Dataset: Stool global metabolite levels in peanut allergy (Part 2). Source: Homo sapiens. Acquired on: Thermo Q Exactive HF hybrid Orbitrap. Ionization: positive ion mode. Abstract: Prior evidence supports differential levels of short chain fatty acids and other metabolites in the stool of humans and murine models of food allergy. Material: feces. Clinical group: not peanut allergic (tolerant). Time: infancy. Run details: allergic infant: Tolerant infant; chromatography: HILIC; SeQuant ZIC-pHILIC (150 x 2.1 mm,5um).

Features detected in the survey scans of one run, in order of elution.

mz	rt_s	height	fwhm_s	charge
116.0533	256	4.7e5	28	-
283.0915	256	3.5e5	34	-
271.0395	256	1.7e5	52	-
140.0345	256	1.2e5	6	-
214.0911	256	1.0e5	19	-
154.0865	258	2.6e5	36	-
105.0341	259	2.5e5	39	-
227.1394	259	2.4e5	20	-
278.0140	259	2.3e5	17	-
146.9807	259	1.9e5	29	-
295.0427	260	6.5e5	16	1
86.0607	260	3.2e5	17	-
215.0853	260	3.0e5	16	-
278.0163	260	1.8e5	19	-
312.0698	260	1.4e5	19	-
312.0666	260	1.3e5	24	-
295.0409	262	5.7e5	16	-
191.0535	264	3.3e5	34	-
213.1237	264	2.4e5	35	-
218.1584	264	1.8e5	27	-
202.0536	264	1.6e5	37	-
135.0480	264	1.6e5	11	-
199.1077	264	1.2e5	23	-
181.0692	264	1.1e5	47	-
270.0492	264	1.0e5	38	-
140.0347	266	3.3e5	24	-
234.0784	266	1.1e5	25	-
111.0558	266	1.1e5	18	-
155.0819	266	9.0e4	17	-
174.0766	266	8.8e4	25	-
204.0864	267	9.5e4	7	-
149.0813	269	9.0e4	45	-
144.0660	270	3.9e5	47	-
230.1573	270	1.6e5	32	-
222.0969	270	1.1e5	18	-
193.0730	270	9.7e4	16	-
287.1006	271	5.4e5	51	1
172.1084	271	3.2e5	19	-
227.1399	271	1.5e5	12	-
191.0817	271	1.5e5	28	-
211.1196	271	1.0e5	30	-
236.0958	271	9.3e4	15	-
200.0920	271	9.1e4	14	-
147.0479	271	9.0e4	20	-
72.0452	273	2.6e5	15	-
72.0815	273	2.2e5	42	-
134.0817	273	1.8e5	12	-
280.0665	274	1.5e5	23	-
191.0455	274	1.2e5	39	-
215.1027	274	1.1e5	19	-
338.3435	274	1.0e5	37	-
131.1087	274	8.9e4	19	-
207.0882	275	5.2e5	40	-
210.1129	275	1.5e5	22	-
252.1220	275	1.4e5	42	-
198.1127	275	1.0e5	16	-
165.0663	277	1.3e5	16	-
296.0926	277	1.2e5	20	-
238.1064	277	1.1e5	27	-
145.0500	277	9.6e4	14	-
202.0540	277	9.2e4	11	-
287.1011	278	4.6e5	15	-
134.0816	278	1.9e5	5	-
152.1287	278	1.9e5	14	-
102.0921	278	1.8e5	14	-
188.0745	279	5.3e5	42	-
164.0545	279	3.7e5	42	-
208.0804	279	2.7e5	22	-
142.0868	279	2.2e5	31	-
215.1033	279	1.4e5	20	-
167.1071	279	1.4e5	43	-
148.0425	279	1.3e5	5	-
173.0813	279	1.2e5	27	-
338.3398	279	1.1e5	26	-
164.0936	279	1.1e5	5	-
90.0921	279	1.0e5	14	-
113.0715	279	8.8e4	20	-
123.0557	280	3.1e5	15	-
155.0818	280	2.0e5	23	-
185.0924	280	1.7e5	39	-
238.1078	280	1.3e5	44	-
90.0556	283	2.3e5	38	-
296.0895	285	1.6e5	19	-
153.0310	285	1.6e5	13	-
197.0922	285	1.1e5	22	-
136.0399	285	1.1e5	7	-
163.0619	286	5.4e5	37	-
233.0929	286	3.0e5	22	-
233.0301	286	2.5e5	7	-
191.0918	286	1.5e5	27	-
226.1182	286	1.3e5	45	-
183.1134	286	1.3e5	7	-
178.0539	286	1.0e5	16	-
127.0391	286	9.3e4	6	-
367.1163	287	5.4e5	14	-
157.0863	287	4.7e5	44	-
250.0568	287	2.5e5	17	-
300.3432	287	1.7e5	8	-
96.0451	287	1.6e5	23	-
203.1283	287	1.5e5	14	-
238.1082	287	1.4e5	17	-
254.0102	287	1.3e5	14	-
236.0952	287	1.3e5	32	-
264.1275	287	1.2e5	57	-
198.1130	287	1.2e5	18	-
601.1610	287	1.1e5	19	-
97.0402	289	5.4e5	12	-
233.0916	289	2.7e5	24	-
150.0588	289	1.5e5	14	-
285.1430	289	1.2e5	33	-
197.0927	289	1.1e5	14	-
601.1671	289	1.1e5	14	-
210.1129	290	1.5e5	21	-
266.0805	291	6.2e5	14	-
153.0995	291	3.2e5	10	-
175.0482	291	2.3e5	19	-
208.0808	291	2.1e5	20	-
341.0675	291	2.0e5	57	1
245.0581	291	1.5e5	12	-
273.0526	291	1.4e5	14	-
123.0558	291	1.4e5	6	-
252.1242	291	1.2e5	55	-
254.0083	291	1.2e5	17	-
166.0502	291	1.2e5	24	-
146.0810	291	1.1e5	12	-
161.0924	291	8.9e4	25	-
153.1006	293	3.9e5	12	-
230.1586	293	2.4e5	36	-
130.0866	293	1.7e5	31	-
96.0451	293	9.2e4	15	-
135.1020	294	6.6e5	103	-
177.0662	294	4.7e5	26	-
154.0976	294	4.4e5	21	-
571.1556	294	4.0e5	17	1
269.0454	294	3.5e5	6	-
263.1400	294	2.5e5	37	-
148.0430	294	2.0e5	32	-
178.0536	294	1.5e5	18	-
281.1484	294	1.4e5	36	-
223.1068	294	1.3e5	21	-
267.1350	294	1.3e5	45	-
273.0550	294	1.3e5	17	-
136.0761	294	1.3e5	23	-
209.0927	294	1.2e5	26	-
204.1235	294	1.2e5	44	-
193.1225	294	1.2e5	24	-
338.3428	294	1.0e5	20	-
571.1506	296	3.5e5	14	1
229.1187	296	2.7e5	17	-
287.1612	296	2.6e5	33	1
127.0395	296	1.9e5	10	-
213.1062	296	1.4e5	30	-
223.1082	296	1.2e5	23	-
442.3188	296	1.1e5	34	-
184.1083	296	1.1e5	13	-
114.0553	296	1.1e5	16	-
105.0428	296	1.1e5	13	-
139.0182	296	1.1e5	10	-
120.0661	296	9.0e4	23	-
343.1298	297	1.7e5	11	-
341.0640	297	1.6e5	60	-
292.1725	297	1.5e5	14	-
161.0924	297	1.4e5	22	-
150.0588	297	1.4e5	8	-
216.1426	297	1.3e5	15	-
254.1010	297	9.4e4	23	-
246.0964	297	8.9e4	12	-
283.1066	298	2.2e5	37	1
236.0959	298	1.6e5	16	-
138.0554	298	1.6e5	19	-
222.0802	298	1.5e5	23	-
200.0921	298	1.4e5	19	-
226.1194	298	1.4e5	32	-
442.3141	298	1.3e5	48	-
281.1509	298	1.1e5	62	-
111.0922	298	1.1e5	31	-
210.0763	300	3.9e5	17	-
302.1486	300	3.3e5	32	1
170.0927	300	3.2e5	23	-
172.0972	300	2.5e5	45	-
245.0597	300	2.0e5	27	-
204.1426	300	1.8e5	39	-
89.1080	300	1.6e5	28	-
159.0654	300	9.6e4	21	-
342.1760	300	8.9e4	18	-
302.1511	302	3.0e5	47	1
324.1101	302	2.9e5	11	-
148.0971	302	2.8e5	22	-
194.0929	302	2.3e5	18	-
97.0403	302	1.6e5	11	-
157.1338	302	1.4e5	23	-
506.2777	302	1.1e5	22	-
229.0643	302	9.6e4	36	-
296.1344	302	9.1e4	38	-
254.1030	302	9.1e4	45	-
211.1330	303	1.3e5	33	-
202.1278	303	1.0e5	36	-
131.0820	303	9.2e4	6	-
234.1334	305	3.2e5	27	-
340.0194	305	3.2e5	15	-
